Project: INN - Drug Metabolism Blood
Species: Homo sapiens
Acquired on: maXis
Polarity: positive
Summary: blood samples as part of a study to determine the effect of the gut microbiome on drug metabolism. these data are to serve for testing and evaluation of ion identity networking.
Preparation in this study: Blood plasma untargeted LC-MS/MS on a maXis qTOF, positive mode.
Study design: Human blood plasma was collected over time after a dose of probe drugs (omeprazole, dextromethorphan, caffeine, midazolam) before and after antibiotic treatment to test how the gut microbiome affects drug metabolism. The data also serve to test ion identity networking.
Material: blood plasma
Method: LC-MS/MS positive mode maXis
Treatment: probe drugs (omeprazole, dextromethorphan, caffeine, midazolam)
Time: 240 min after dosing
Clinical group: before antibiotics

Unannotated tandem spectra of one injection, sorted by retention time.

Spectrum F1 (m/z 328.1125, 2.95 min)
peak_mz	norm. int.
328.1106	100.00
312.0817	4.50
307.2162	5.68
297.0943	5.09
280.0986	5.87
262.9207	6.26
248.0476	5.68
243.8277	4.31
237.0853	7.63
226.1040	7.83
214.9361	9.78
180.0457	4.70
170.0670	5.28
150.0906	8.61
148.0782	7.04

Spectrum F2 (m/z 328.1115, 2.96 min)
peak_mz	norm. int.
328.1128	100.00
322.0099	4.31
313.0898	3.20
309.1754	4.63
305.0464	4.95
295.1406	5.43
285.2814	2.72
280.1109	3.83
277.1918	6.87
268.8621	6.07
252.9061	3.83
246.9019	2.72
242.9097	3.67
224.9874	7.03
182.0691	4.79
182.0341	2.72
180.9904	4.79
177.0520	2.72
163.0874	5.75
150.0996	7.82
150.0816	5.27
83.0262	7.03

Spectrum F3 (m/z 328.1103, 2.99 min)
peak_mz	norm. int.
328.1112	100.00
305.1902	8.48
298.0533	7.02
297.1487	9.65
280.1059	13.16
265.0813	7.89
260.1104	5.26
244.8996	8.18
229.9244	10.24
223.1202	7.60
205.1130	7.89
203.0929	8.77
180.0429	7.60
93.0680	9.36
82.9469	9.65

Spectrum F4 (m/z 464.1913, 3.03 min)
peak_mz	norm. int.
464.1955	100.00
462.5062	2.07
426.1757	3.49
421.9444	2.73
417.1902	4.69
403.0791	5.24
402.8746	4.37
366.0739	2.07
360.9519	2.51
359.2127	3.60
345.9895	2.84
328.0982	2.84
289.1580	11.03
288.1599	87.45
288.1182	5.35
286.1496	2.29
285.9756	2.73
273.1252	5.02
262.9264	2.40
241.1333	2.95
240.1383	2.07
221.0780	3.82
211.1317	2.62
203.0700	32.10
179.0485	3.82
151.1013	4.48
137.0586	3.38
80.9484	3.82

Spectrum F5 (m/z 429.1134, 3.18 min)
peak_mz	norm. int.
429.1113	100.00
423.0417	4.04
411.1925	4.72
411.1054	30.35
410.0369	10.34
400.9778	4.27
391.8591	3.59
386.3357	8.76
384.8920	4.50
370.7716	7.42
368.8295	5.84
359.0946	6.29
346.7932	6.74
345.1400	3.82
232.0898	6.52
219.9600	6.07
208.9397	5.39
185.0965	7.42
136.0627	4.72
100.9967	11.24
99.0455	8.31
80.9473	5.62

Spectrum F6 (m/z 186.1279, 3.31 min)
peak_mz	norm. int.
186.1306	12.50
181.9514	7.64
181.1212	14.82
164.1152	8.56
163.1148	100.00
160.0000	7.87
155.9716	6.02
151.0596	13.43
145.1041	6.25
144.9926	8.56
134.9632	11.11
127.0933	6.95
121.0672	6.25
93.0370	7.18
83.0870	6.02

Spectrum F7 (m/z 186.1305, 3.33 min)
peak_mz	norm. int.
186.1300	12.35
181.1259	5.81
165.1550	6.29
163.1146	100.00
147.1065	6.78
127.0933	48.66
115.0589	5.08
109.1503	9.20
97.1346	4.60
93.0357	8.96
89.0406	7.75
75.0254	23.73

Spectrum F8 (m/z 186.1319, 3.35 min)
peak_mz	norm. int.
186.1302	17.05
182.1292	6.82
181.1259	43.70
165.1124	4.90
164.1191	17.70
164.0690	9.59
163.1150	100.00
153.0211	8.95
149.1244	8.31
146.1097	19.19
145.1034	15.78
128.0976	8.53
127.0922	37.30
108.0559	5.55
103.1270	6.82
96.0682	6.61
79.0215	5.55

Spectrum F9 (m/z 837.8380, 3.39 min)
peak_mz	norm. int.
837.8322	13.35
802.4713	20.19
795.6141	14.66
747.4111	14.33
739.6465	16.28
734.7816	27.37
734.7229	28.34
708.3929	12.38
638.8843	13.35
427.2883	27.37
401.7325	18.90
358.1696	18.57
356.1961	19.21
343.2097	100.00
328.2241	13.35
310.2162	16.61
273.1322	13.68
272.1765	14.00
254.1536	15.31
245.1356	21.17
240.0969	22.80
228.1355	17.92
215.1388	30.30
187.1459	35.18
185.1637	14.66
172.1095	16.61
156.0791	12.38
120.0781	26.39

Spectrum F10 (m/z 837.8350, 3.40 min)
peak_mz	norm. int.
837.8255	11.21
830.3235	10.78
795.0270	9.91
794.8149	9.70
793.0584	8.40
752.5750	8.19
721.6231	8.40
675.6830	10.35
606.3044	8.40
487.2322	7.97
427.3151	10.56
355.2059	8.19
344.2088	17.24
343.2078	100.00
329.2265	12.29
328.2222	10.56
273.1737	12.50
271.7286	10.35
261.1599	12.50
233.1623	10.35
217.1332	12.29
216.1301	10.35
215.1371	45.04
213.1653	13.15
187.1431	27.81
173.0782	7.97
129.0661	9.91
120.0801	7.97

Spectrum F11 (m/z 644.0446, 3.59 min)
peak_mz	norm. int.
642.1288	37.99
617.9366	64.00
609.0042	39.99
605.1160	39.99
601.0250	61.98
597.9940	52.00
586.2833	41.99
584.9211	65.98
580.0257	47.98
577.0773	57.99
569.2234	41.99
541.0150	41.99
521.9901	50.00
511.9366	43.98
471.3191	37.99
458.9850	55.96
450.2583	50.00
418.9886	52.00
418.2621	97.98
395.0046	43.98
379.0393	47.98
345.9831	32.00
238.0702	36.00
207.1115	68.00
142.9037	100.00
135.9626	52.00

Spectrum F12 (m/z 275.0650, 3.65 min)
peak_mz	norm. int.
275.0638	100.00
186.0975	1.23
110.1035	3.46

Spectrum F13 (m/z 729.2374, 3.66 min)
peak_mz	norm. int.
540.1646	1.68
535.1633	1.20
521.1490	1.08
519.1564	6.16
518.1564	25.51
517.1544	100.00
501.1382	1.11
500.1484	8.42
499.1447	28.76
323.0800	5.35
305.0678	2.44
287.0565	3.73
269.0483	3.30
256.0422	1.11
241.0490	1.07
185.0956	1.03

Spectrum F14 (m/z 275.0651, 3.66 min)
peak_mz	norm. int.
275.0644	100.00
257.1101	3.75
256.7122	3.88
256.2659	8.67
232.1141	3.75
185.0939	2.33
183.1128	3.75
106.0854	6.21
91.0544	4.27

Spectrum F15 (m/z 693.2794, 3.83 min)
peak_mz	norm. int.
693.2729	100.00
610.9865	5.15
596.9734	7.56
590.9245	4.82
574.6324	4.98
557.0287	4.50
556.9142	4.98
538.8132	4.34
532.2182	5.95
531.2137	4.50
516.1586	4.82
515.8860	5.79
473.3105	5.47
462.7841	4.98
458.8989	5.63
452.0388	4.98
384.7974	4.98
377.0729	4.98
373.0900	5.79
361.0791	39.55
356.1942	8.68
355.1870	9.00
346.1384	4.18
279.0818	5.15
274.1015	5.79
199.0173	9.16
165.0073	5.30
148.9353	4.50

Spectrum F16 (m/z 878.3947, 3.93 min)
peak_mz	norm. int.
875.4882	4.84
874.8910	7.68
823.8341	5.01
822.2535	4.84
819.0127	6.68
789.3219	5.51
762.6064	5.84
754.0298	5.84
745.3833	5.01
714.0065	5.01
708.2957	6.18
633.8207	5.01
623.0262	5.18
595.2742	4.84
594.2568	23.88
593.2554	22.53
592.2190	6.01
588.8027	5.51
531.2852	6.84
456.7785	6.68
346.1774	4.68
330.8248	5.68
327.1450	8.35
326.1340	23.21
309.1290	11.19
308.3653	5.68
308.1263	100.00
213.1665	4.68

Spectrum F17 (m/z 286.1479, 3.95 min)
peak_mz	norm. int.
286.1464	75.15
281.8406	3.48
267.0150	5.57
213.1079	5.57
202.9505	5.04
202.8464	6.09
202.0553	20.87
201.0537	100.00
173.0592	4.52
171.0416	7.48
150.0876	5.57
143.0446	4.17
135.0457	9.74
119.9758	4.35
114.9720	6.09
81.0732	7.48

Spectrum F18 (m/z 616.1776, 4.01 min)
peak_mz	norm. int.
573.9780	47.26
559.0200	52.71
558.0059	65.44
539.9961	43.62
531.1306	49.08
492.9065	54.53
481.0232	61.80
476.1591	43.62
474.9001	41.81
437.7430	52.71
426.0443	54.53
424.8569	67.28
423.2722	63.65
413.9650	50.89
389.3095	56.35
336.9434	47.26
309.9455	45.44
290.9378	61.80
289.0054	67.28
269.9373	100.00
254.9287	63.65
248.9241	47.26
247.9928	69.07
229.9276	74.55
222.8825	67.28
197.0795	58.17
164.9584	49.08
158.8989	50.89

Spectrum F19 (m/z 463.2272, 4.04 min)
peak_mz	norm. int.
461.2422	6.59
428.2757	7.97
427.2257	7.69
403.1098	8.24
339.2643	7.69
334.1892	9.89
330.0670	6.04
329.2177	6.04
289.2162	8.51
288.8722	6.32
288.2018	16.76
287.2004	100.00
286.1958	6.87
269.1501	9.06
253.1481	8.51
241.1204	7.69
218.1358	7.14
217.1951	9.34
217.1158	6.04
206.1316	9.06
205.1273	22.80
203.1087	7.42
191.1070	27.76
190.1634	9.06
189.0868	12.08
163.0748	20.06
160.0361	7.97
149.0614	9.61

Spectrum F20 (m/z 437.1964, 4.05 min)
peak_mz	norm. int.
437.1915	100.00
420.2826	5.03
419.3182	8.18
405.2338	7.34
402.0420	3.98
375.0566	7.13
369.1502	3.35
360.8593	6.50
340.8971	5.87
334.9153	3.78
305.1795	5.66
263.1611	5.87
263.0626	4.19
262.9451	5.66
256.8150	4.82
254.9160	7.13
206.9539	4.19
143.0361	6.08
134.9858	6.08

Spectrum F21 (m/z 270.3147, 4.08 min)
peak_mz	norm. int.
270.3181	100.00
254.2442	8.06
212.9794	5.11
186.2202	20.63
175.1466	4.91
122.0497	6.48
80.9491	11.40

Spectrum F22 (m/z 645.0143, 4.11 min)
peak_mz	norm. int.
641.3552	62.51
631.7674	50.00
611.1104	66.69
611.0170	50.00
603.4251	50.00
601.1615	45.86
597.2260	39.58
588.9520	41.67
576.3371	83.35
575.2388	85.44
574.2970	60.42
557.3134	52.09
540.2742	58.33
539.2800	33.35
530.7748	62.51
521.0431	35.42
519.3427	68.74
507.0567	62.51
500.6944	85.44
498.9460	41.67
440.8813	100.00
415.2718	70.84
361.2314	66.69
313.2137	43.77
170.0824	89.62
118.9915	66.69

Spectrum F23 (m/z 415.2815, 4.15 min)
peak_mz	norm. int.
415.2858	100.00
413.3031	5.26
413.1985	8.55
357.2755	22.03
350.1356	5.92
337.2546	7.89
306.9392	8.88
289.0413	8.55
252.8543	9.87
250.9533	6.25
249.0796	11.18
207.1749	5.92
123.9870	6.25
122.0985	10.53

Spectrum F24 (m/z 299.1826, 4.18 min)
peak_mz	norm. int.
299.1836	100.00
281.1673	6.14
253.1749	12.09
241.1239	6.72
237.2228	5.18

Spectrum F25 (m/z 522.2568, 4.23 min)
peak_mz	norm. int.
522.2537	50.39
508.2737	20.36
499.2039	8.36
483.2488	8.09
482.2320	15.93
481.2311	100.00
468.9300	12.79
464.0455	13.32
463.2232	32.91
461.2039	33.69
437.0346	8.09
430.9370	11.22
401.2690	17.24
387.9546	9.92
385.2716	93.46
349.1019	9.14
312.0706	10.71
311.2320	8.09
269.2360	9.66
260.0353	8.87
215.1914	11.75
201.1599	7.83
184.0718	10.18
173.0217	8.36
171.1186	12.27
169.1362	13.32
164.0065	7.83
143.0863	8.36

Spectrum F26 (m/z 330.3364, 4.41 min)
peak_mz	norm. int.
330.3323	100.00
328.0872	5.36
310.0059	5.63
307.2173	6.43
243.0495	8.85
235.0613	8.85
231.2109	9.38
151.9694	9.92
80.9480	11.80

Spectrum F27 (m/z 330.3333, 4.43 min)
peak_mz	norm. int.
330.3376	100.00
312.3192	5.81
307.2231	12.59
307.1599	7.10
209.1035	8.71
176.8980	11.94
137.0073	9.03
109.0677	9.68
81.0699	9.36
80.9475	14.20

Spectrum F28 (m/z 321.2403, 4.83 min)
peak_mz	norm. int.
321.2389	100.00
319.2290	11.41
286.8296	7.96
282.8990	11.94
271.1249	8.22
261.8556	9.81
251.1487	6.37

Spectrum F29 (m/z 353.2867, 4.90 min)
peak_mz	norm. int.
351.3141	5.29
351.2679	16.30
351.2223	6.52
349.3088	4.28
338.3202	4.48
332.3051	14.47
331.3032	100.00
329.9123	5.50
328.0596	8.55
317.2473	4.68
313.2906	41.75
293.9198	7.94
252.1991	6.72
236.1648	6.72
173.1066	6.11
167.1069	6.11
131.0841	4.68
129.0682	6.31
127.1493	4.89
127.0936	4.68
125.1347	5.29
117.0715	6.93
114.0840	4.28
113.0770	10.80
99.0670	7.94
95.0172	13.44
80.9416	5.29
75.0285	7.33

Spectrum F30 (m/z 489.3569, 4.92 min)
peak_mz	norm. int.
487.3423	100.00
486.3143	16.83
486.2643	7.54
457.3667	12.31
457.2148	5.28
455.3575	8.54
455.1078	7.79
445.3692	7.79
437.3523	7.54
437.1756	13.32
432.3701	6.28
408.7435	13.32
399.1664	6.03
377.2724	15.08
376.7135	6.53
374.3108	7.29
372.8215	8.54
365.2714	4.27
364.1110	8.54
321.2474	4.27
305.2247	6.03
292.2155	8.29
282.2435	10.05
265.2198	6.28
233.1463	7.54
231.1337	6.28
200.9473	6.78
161.1001	6.78

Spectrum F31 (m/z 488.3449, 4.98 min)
peak_mz	norm. int.
488.3484	95.05
486.3367	100.00
485.3193	73.52
472.3481	28.43
471.3499	25.49
467.3585	37.25
449.3550	48.01
427.3079	37.25
404.3655	33.33
385.3064	23.52
377.2639	23.52
347.2587	23.52
347.1815	24.51
340.8257	38.22
340.2567	36.27
325.2512	31.36
316.8978	24.51
305.2077	26.46
295.2070	33.33
289.2190	32.35
281.2446	29.41
228.2010	30.38
223.1715	36.27
198.8648	26.46
192.1854	30.38
157.1039	46.06
122.0706	34.30
96.9223	24.51

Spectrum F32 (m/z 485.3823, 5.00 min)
peak_mz	norm. int.
482.3533	96.00
467.3928	100.00
466.3584	67.98
465.3581	81.30
429.1106	45.31
413.3379	69.31
406.3425	50.67
405.3298	61.32
369.2306	75.97
347.2644	62.65
343.8039	50.67
333.2812	42.65
319.2649	71.97
309.2496	91.95
307.2233	49.33
305.2452	45.31
299.2492	87.95
291.2633	73.31
270.1958	49.33
263.2377	42.65
237.1633	41.31
217.0419	57.32
177.1643	46.67
172.1174	48.00
164.1524	42.65
129.1676	48.00
127.1123	43.98
111.1173	43.98

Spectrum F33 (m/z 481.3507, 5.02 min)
peak_mz	norm. int.
481.3493	100.00
479.3673	8.01
479.3429	5.46
478.3524	6.86
465.3595	9.78
462.3886	5.34
454.3978	5.08
450.3109	4.70
438.2772	4.83
434.3578	4.57
424.3441	4.57
416.3541	6.23
389.2231	4.83
383.3378	4.83
366.2634	4.70
339.2524	12.96
311.2212	4.45
291.1554	4.45
271.7752	6.10
261.1426	5.59
251.2056	4.32
241.1773	6.61
195.1463	4.32
153.0911	5.46
133.1025	4.32
131.0873	5.46
127.1140	4.96
125.1001	5.21

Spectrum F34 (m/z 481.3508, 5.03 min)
peak_mz	norm. int.
481.3480	100.00
479.3351	30.44
465.3597	19.57
423.3453	8.39
410.3229	8.39
340.2477	10.25
339.2927	9.01
339.2461	18.95
337.2274	8.70
325.1641	8.07
307.1989	9.31
291.1936	10.25
287.2114	9.63
285.2205	9.94
282.2311	8.70
273.1780	10.56
261.2357	11.80
259.1373	10.25
255.2054	7.76
233.2169	8.07
223.1478	9.63
212.1720	9.94
191.1443	9.31
139.1510	11.18
135.1207	10.87
123.1183	11.49
117.0944	12.42
81.0360	9.94

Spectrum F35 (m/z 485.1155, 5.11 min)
peak_mz	norm. int.
485.1191	100.00
483.3300	36.45
451.3027	35.52
449.3620	55.13
431.3434	43.92
429.3474	33.64
419.6732	36.45
403.3003	28.03
344.2670	28.03
313.2541	25.24
301.2129	34.57
299.2512	42.99
299.2298	41.11
297.7465	28.98
281.2472	29.91
279.2280	34.57
267.2625	24.30
266.1188	32.71
219.9892	26.17
211.0294	25.24
186.1212	22.42
179.1382	28.98
171.1395	43.92
170.1035	28.03
162.9020	34.57
156.1484	28.03
154.1309	40.19
135.1151	76.61

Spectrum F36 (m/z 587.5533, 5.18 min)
peak_mz	norm. int.
587.5447	100.00
584.5500	7.63
572.3212	9.75
571.4370	12.71
567.1505	8.90
557.9959	6.14
553.3510	8.69
549.3310	5.51
540.2847	6.14
521.2615	5.30
507.3259	7.42
503.0961	11.65
500.2912	6.35
453.3386	6.57
453.2995	6.35
445.2151	6.35
442.2206	7.84
431.2646	6.35
409.3012	6.14
406.2294	8.26
299.1353	5.30
257.9537	6.57
249.1745	9.32
245.9935	6.99
223.1303	5.08
198.9570	5.51
184.9775	9.53
177.1632	6.99

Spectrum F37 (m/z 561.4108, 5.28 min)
peak_mz	norm. int.
561.4178	100.00
559.5187	16.87
559.3979	95.02
558.5013	6.87
546.3623	6.67
543.3991	7.50
540.3727	8.33
534.3130	7.92
515.3843	7.09
478.2519	9.38
473.4824	6.67
443.3149	8.12
431.3118	8.33
405.2525	6.46
362.2236	13.33
310.8416	7.09
310.3162	12.08
277.1952	6.87
273.9608	7.09
262.1443	8.54
221.1837	7.71
197.1098	8.96
192.1176	7.71
189.1583	6.87
174.9847	6.67
163.0682	6.25
140.9895	8.75
125.0610	7.71

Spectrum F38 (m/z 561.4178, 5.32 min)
peak_mz	norm. int.
559.5186	26.46
559.3926	100.00
545.4159	37.24
542.4518	12.12
524.9908	12.56
523.3466	14.35
515.4088	14.35
510.2432	12.56
509.3617	13.91
507.3145	14.35
461.2997	15.70
415.3215	13.01
406.2997	13.91
362.2375	13.01
339.2516	17.94
337.2312	21.54
327.3299	12.56
310.3086	29.60
308.9970	17.05
282.2774	23.76
261.2050	12.56
225.1817	18.40
221.2236	14.35
221.1153	18.84
198.1932	13.45
157.0868	14.80
139.0739	17.94
118.0839	14.80

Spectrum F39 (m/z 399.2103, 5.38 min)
peak_mz	norm. int.
399.2096	100.00
397.2902	7.39
361.0604	6.01
337.7946	6.93
326.2519	4.39
311.2928	6.01
241.1397	11.55
210.9376	7.62
173.9889	8.54

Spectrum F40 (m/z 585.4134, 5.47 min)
peak_mz	norm. int.
585.4117	72.90
582.3948	12.92
569.3233	7.71
565.3903	21.04
547.3163	9.38
533.3685	7.50
529.3851	7.50
504.2685	7.50
499.3345	7.09
491.3036	7.09
473.1909	8.33
470.3126	8.96
459.2890	13.95
445.3607	8.12
366.1489	8.75
362.2332	9.17
361.2311	100.00
342.4135	7.50
339.2563	9.58
313.1089	8.12
265.2151	8.33
257.0948	7.29
211.1741	7.71
205.0271	14.17
175.0340	7.71
167.1067	7.09
107.0880	7.09
97.1004	8.75

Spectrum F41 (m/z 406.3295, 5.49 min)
peak_mz	norm. int.
406.3258	100.00
404.3550	5.87
402.3795	2.43
389.3431	3.58
379.1597	7.44
379.1269	2.43
371.2860	4.58
365.2747	4.15
363.3192	4.86
362.3476	3.29
362.1922	4.43
361.3213	4.29
360.9022	2.72
360.3226	25.61
360.2653	4.29
337.2267	5.15
327.7949	4.01
311.8030	3.43
300.0258	3.29
289.8131	4.72
250.1801	4.58
233.8795	2.43
148.8236	4.72

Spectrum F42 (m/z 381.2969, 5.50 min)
peak_mz	norm. int.
381.3011	100.00
379.3575	10.47
376.1773	9.59
361.0281	9.88
358.1970	16.86
357.1991	36.91
343.2582	10.75
339.3443	10.17
339.1768	30.22
338.3379	24.71
338.1774	11.05
337.1681	9.01
321.3076	17.44
303.2981	10.17
267.1361	14.54
262.2574	9.59
245.1213	10.75
245.0615	8.72
241.0709	9.30
237.2240	9.88
217.0434	15.70
203.0177	18.90
192.9969	12.79
185.0050	11.05
174.9882	8.72
169.0320	10.75
158.9901	9.88
141.9361	11.33

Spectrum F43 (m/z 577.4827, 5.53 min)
peak_mz	norm. int.
577.4756	100.00
575.4391	23.83
574.4759	15.44
559.4791	20.13
557.4596	32.23
549.1397	11.41
531.3037	12.76
522.4537	14.43
516.3246	11.07
491.3658	11.07
459.3639	11.74
427.3582	11.07
419.3537	11.74
383.3351	14.43
331.3269	14.77
322.2822	11.41
279.2320	15.77
265.2102	11.41
229.1394	11.74
209.1516	11.07
205.1963	12.08
191.1767	11.74
165.1289	14.10
151.1126	11.74
147.1181	34.57
126.1024	11.74
123.1150	25.51
121.1065	16.11

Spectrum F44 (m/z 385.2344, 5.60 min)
peak_mz	norm. int.
385.2384	100.00
383.3040	17.91
360.8928	5.51
338.3346	11.30
338.3064	7.17
327.2142	14.60
327.1388	6.06
326.8227	5.51
321.6606	7.17
321.1972	5.79
187.0385	8.81
151.9464	7.17
137.0586	5.79
123.0404	7.71
121.0606	9.09
92.1087	9.92

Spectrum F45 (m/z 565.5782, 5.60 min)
peak_mz	norm. int.
563.4291	100.00
563.3661	6.30
531.4472	8.89
521.3924	4.54
516.3957	4.96
501.1346	4.03
455.0154	3.92
357.3513	3.51
341.2532	3.82
340.2506	13.22
339.2512	80.57
327.3332	8.99
321.1795	3.41
311.3103	10.64
310.3128	17.04
309.3251	4.86
300.3041	5.99
299.3076	10.85
283.1866	12.29
282.2813	9.30
281.2912	12.60
263.2297	3.41
247.1674	4.96
228.0350	4.65
191.1766	4.65
177.0861	4.03
169.1906	3.51
111.1179	3.82

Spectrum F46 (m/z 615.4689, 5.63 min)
peak_mz	norm. int.
615.4614	100.00
613.4445	16.33
613.2180	3.55
583.3829	3.79
578.3442	3.91
577.4835	5.80
559.3234	4.50
551.4777	3.91
517.3281	9.11
506.3043	4.38
403.3257	5.56
381.2659	4.26
353.1626	4.61
346.1576	4.38
340.2534	4.85
339.2229	5.56
338.2332	4.61
337.2399	6.39
335.2187	17.99
300.9264	4.38
283.1047	4.14
281.2531	3.67
272.0811	4.02
267.1415	3.43
239.2201	4.14
223.0823	4.61
183.1320	3.79
169.1217	3.55

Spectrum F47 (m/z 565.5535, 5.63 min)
peak_mz	norm. int.
563.4326	100.00
520.3213	9.69
519.3134	14.40
466.3305	10.73
450.3371	10.21
411.2463	9.95
351.1450	9.43
340.2524	14.14
339.2491	37.72
339.1767	9.69
328.3397	14.14
327.3399	27.23
311.3148	28.79
310.3095	51.07
309.3279	29.32
299.3046	21.21
284.2829	9.16
282.2765	51.59
282.2165	9.43
281.8470	9.69
281.2982	17.28
251.1890	11.26
191.9067	8.90
190.1680	11.26
181.0899	9.69
121.0968	14.40
95.0763	9.69
80.9497	9.16

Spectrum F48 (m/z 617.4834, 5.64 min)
peak_mz	norm. int.
615.5850	4.03
615.4604	100.00
614.4456	7.05
599.4880	5.44
567.3802	5.04
558.0219	4.93
541.4595	3.93
540.0046	18.23
495.3237	4.43
477.9928	4.53
475.9953	6.24
475.8641	4.83
381.2939	3.63
361.1956	4.13
351.9564	5.74
339.2523	10.37
337.2358	7.05
336.2103	6.14
331.9511	3.93
293.9099	4.03
281.2540	4.33
269.9416	7.45
209.9339	4.83
192.0325	3.83
190.1707	5.64
170.9213	4.13
169.1232	3.73
137.1325	5.24

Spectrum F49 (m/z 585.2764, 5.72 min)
peak_mz	norm. int.
563.2926	5.95
547.3611	6.17
547.3232	6.17
543.1655	9.91
504.4187	8.37
466.3932	8.37
397.2139	7.93
362.1425	5.73
342.7697	7.05
336.1803	8.59
335.2195	5.73
320.8633	7.05
313.2173	7.05
301.1367	13.00
300.1436	14.32
299.1381	100.00
299.0122	6.17
297.2350	6.61
297.1208	7.05
289.1693	8.15
284.8164	7.05
272.1508	6.17
240.1324	5.51
238.2240	7.93
225.1517	6.83
212.0990	6.61
201.0748	5.95
195.0450	6.61

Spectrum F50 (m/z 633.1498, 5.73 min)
peak_mz	norm. int.
633.1539	100.00
631.3735	4.50
630.4041	3.64
615.4634	4.82
614.4641	4.82
586.2107	3.96
472.3177	4.39
465.8600	4.07
447.1258	5.47
445.3665	3.43
385.1787	3.75
375.1089	3.86
372.1064	3.96
371.1042	3.64
357.0677	7.71
356.0591	3.54
355.0133	3.43
338.0724	3.75
318.2263	3.96
312.1456	3.54
300.0621	4.50
299.8844	3.86
299.0770	7.82
288.0032	4.07
250.9668	4.61
239.0900	4.07
226.0441	3.75
213.1095	4.07

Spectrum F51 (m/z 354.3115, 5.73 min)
peak_mz	norm. int.
352.2087	9.97
349.3236	16.02
333.2982	21.45
332.3054	17.52
331.3031	100.00
315.3021	12.08
313.2931	41.09
310.2202	8.76
296.2751	14.20
295.2839	26.88
284.8212	14.20
271.2443	12.38
154.1055	10.27
151.8472	9.97
149.1033	15.41
131.0884	22.06
129.0835	18.43
114.0817	10.27
111.1154	10.57
111.0586	9.67
107.0552	9.36
103.0561	9.67
99.0645	18.13
95.0168	18.13
90.0424	9.06
89.0426	8.76
80.9510	12.99
77.0049	22.35
